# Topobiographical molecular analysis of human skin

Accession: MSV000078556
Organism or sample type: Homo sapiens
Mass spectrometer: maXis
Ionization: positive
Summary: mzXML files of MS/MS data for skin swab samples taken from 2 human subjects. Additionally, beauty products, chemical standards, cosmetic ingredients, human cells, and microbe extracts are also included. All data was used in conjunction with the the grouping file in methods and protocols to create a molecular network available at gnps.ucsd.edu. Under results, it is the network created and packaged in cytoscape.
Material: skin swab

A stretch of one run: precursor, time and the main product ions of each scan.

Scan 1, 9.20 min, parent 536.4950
- STRONG (> 15 %): 133.087 239.150 519.461 520.467
- WEAK (≤ 15 %): 89.058 127.147 177.114 195.124 221.142 257.158 281.318 325.349 369.376 385.770 446.298 519.073 519.386 521.462

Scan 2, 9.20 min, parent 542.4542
- STRONG (> 15 %): 542.446
- WEAK (≤ 15 %): 107.963 157.125 177.109 390.176 540.364 540.399 540.471 540.883

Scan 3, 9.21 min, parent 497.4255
- STRONG (> 15 %): 111.080 139.917 175.019 201.971 208.002 213.221 240.153 332.853 365.128 369.800 450.394 451.391 477.436 480.414 495.382 495.567

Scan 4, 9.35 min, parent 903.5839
- STRONG (> 15 %): 217.049 329.175 330.178 441.300 442.304 458.325 463.282 481.293 683.429 683.931 684.430 903.573
- WEAK (≤ 15 %): 331.179 459.330 464.285 482.298 680.948 684.934

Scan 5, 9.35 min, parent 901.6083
- STRONG (> 15 %): 217.049 329.175 330.178 441.300 463.281 683.427 683.928
- WEAK (≤ 15 %): 218.053 442.302 458.325 459.328 464.283 481.290 684.431

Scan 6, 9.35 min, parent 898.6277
- STRONG (> 15 %): 217.050 329.175 330.178 441.299 463.280 481.291
- WEAK (≤ 15 %): 129.071 442.302 464.284 482.297

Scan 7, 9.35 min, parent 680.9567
- STRONG (> 15 %): 217.051 329.175 330.178 441.300 463.280 464.286 481.289
- WEAK (≤ 15 %): 173.059 218.056 347.176 442.302 458.326 482.302 675.847

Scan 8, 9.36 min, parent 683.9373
- STRONG (> 15 %): 217.048 329.175 330.178 441.297 442.301 443.311 463.284 464.285 481.291 482.293
- WEAK (≤ 15 %): 115.112 129.071 218.054 347.185 442.367 458.319 481.046 664.457

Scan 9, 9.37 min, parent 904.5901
- STRONG (> 15 %): 217.049 329.174 330.177 441.299 442.301 458.326 459.330 463.282 464.284 481.292 683.430 683.931 684.429 904.577
- WEAK (≤ 15 %): 129.070 443.305 482.292 684.935

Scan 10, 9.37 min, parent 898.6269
- STRONG (> 15 %): 217.049 329.175 330.179 441.300 463.280 464.283 481.294
- WEAK (≤ 15 %): 113.133 129.070 130.073 218.052 331.180 347.181 442.303 482.297

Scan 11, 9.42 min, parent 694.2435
- STRONG (> 15 %): 193.049 197.079 211.061 215.089 599.163 645.180 646.186 647.182 648.182
- WEAK (≤ 15 %): 135.062 149.044 151.057 153.073 197.045 209.082 216.087 600.169 601.149

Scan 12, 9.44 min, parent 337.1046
- STRONG (> 15 %): 337.105
- WEAK (≤ 15 %): 151.099 172.115 184.895 198.858 255.115 275.279 307.971 335.149 335.295

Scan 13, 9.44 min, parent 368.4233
- STRONG (> 15 %): 368.424
- WEAK (≤ 15 %): 141.121 182.088 203.173 359.131 366.138

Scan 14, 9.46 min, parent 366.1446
- STRONG (> 15 %): 129.983 243.097

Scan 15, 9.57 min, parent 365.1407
- STRONG (> 15 %): 365.137
- WEAK (≤ 15 %): 97.065 98.992 129.988 158.967 169.190 184.887 243.097 285.277 349.256

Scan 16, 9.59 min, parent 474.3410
- STRONG (> 15 %): 232.113 362.208 363.217 474.334
- WEAK (≤ 15 %): 149.022 200.073 201.073 206.099 233.121 251.089 276.095 277.107 277.145 278.124 364.225 403.230 459.272 471.348

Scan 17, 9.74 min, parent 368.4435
- STRONG (> 15 %): 122.105 162.906 366.141
